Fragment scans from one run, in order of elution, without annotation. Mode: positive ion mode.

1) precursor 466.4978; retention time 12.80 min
114.1286 -- 144
134.9994 -- 95
137.0092 -- 118
162.0471 -- 99
178.0222 -- 150
184.9981 -- 99
256.2587 -- 112
261.0346 -- 93
268.2976 -- 122
271.1312 -- 112
319.1565 -- 152
341.1530 -- 95
342.2185 -- 112
397.4132 -- 97
419.2905 -- 116
421.2975 -- 97
450.5024 -- 120
466.4978 -- 999

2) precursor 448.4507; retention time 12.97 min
127.0102 -- 168
135.0043 -- 131
137.0697 -- 126
148.9768 -- 121
150.0950 -- 138
152.1010 -- 170
161.0164 -- 126
184.9792 -- 166
245.0652 -- 140
245.1181 -- 147
255.0891 -- 114
283.2430 -- 138
300.1583 -- 156
311.2551 -- 119
403.3192 -- 149
405.3737 -- 145
420.4703 -- 147
448.4498 -- 999

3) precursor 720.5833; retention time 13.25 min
59.0308 -- 47
105.1104 -- 56
122.9255 -- 63
133.0841 -- 50
161.9780 -- 55
164.0057 -- 47
184.0711 -- 999
185.0737 -- 252
186.0718 -- 109
204.0827 -- 45
267.2652 -- 47
360.8234 -- 47
393.2491 -- 55
440.7793 -- 43
460.2536 -- 59
523.2826 -- 55
578.5208 -- 43
595.0297 -- 46

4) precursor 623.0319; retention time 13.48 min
230.9958 -- 276
232.9273 -- 215
274.9471 -- 231
364.7769 -- 219
373.3613 -- 219
386.8589 -- 248
401.8185 -- 293
419.3667 -- 231
437.9096 -- 244
475.7869 -- 239
477.9894 -- 227
484.9618 -- 446
503.1779 -- 252
509.8301 -- 206
540.0080 -- 999
541.0140 -- 339
558.0078 -- 272
623.0325 -- 516

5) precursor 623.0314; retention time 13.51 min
234.9644 -- 238
240.9034 -- 251
266.1557 -- 316
289.9503 -- 275
290.8195 -- 271
352.9984 -- 243
374.9495 -- 243
418.0166 -- 243
420.3200 -- 226
421.9517 -- 226
453.3808 -- 234
468.8104 -- 284
475.9928 -- 259
480.8124 -- 218
504.8070 -- 275
540.0042 -- 497
621.3643 -- 230
623.0289 -- 999

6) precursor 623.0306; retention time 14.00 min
158.9670 -- 215
228.9732 -- 205
297.0868 -- 187
352.9499 -- 212
354.9316 -- 180
422.8424 -- 255
433.9796 -- 201
464.7993 -- 169
476.0113 -- 277
477.9749 -- 180
484.9184 -- 233
527.0422 -- 259
540.0103 -- 607
558.0098 -- 230
558.1450 -- 194
606.7499 -- 183
618.6075 -- 255
623.0311 -- 999

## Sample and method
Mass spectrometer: maXis
Sample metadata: run type: blank
Dataset: WinCF pH Experiments
Tags: cystic fibrosis
Accession: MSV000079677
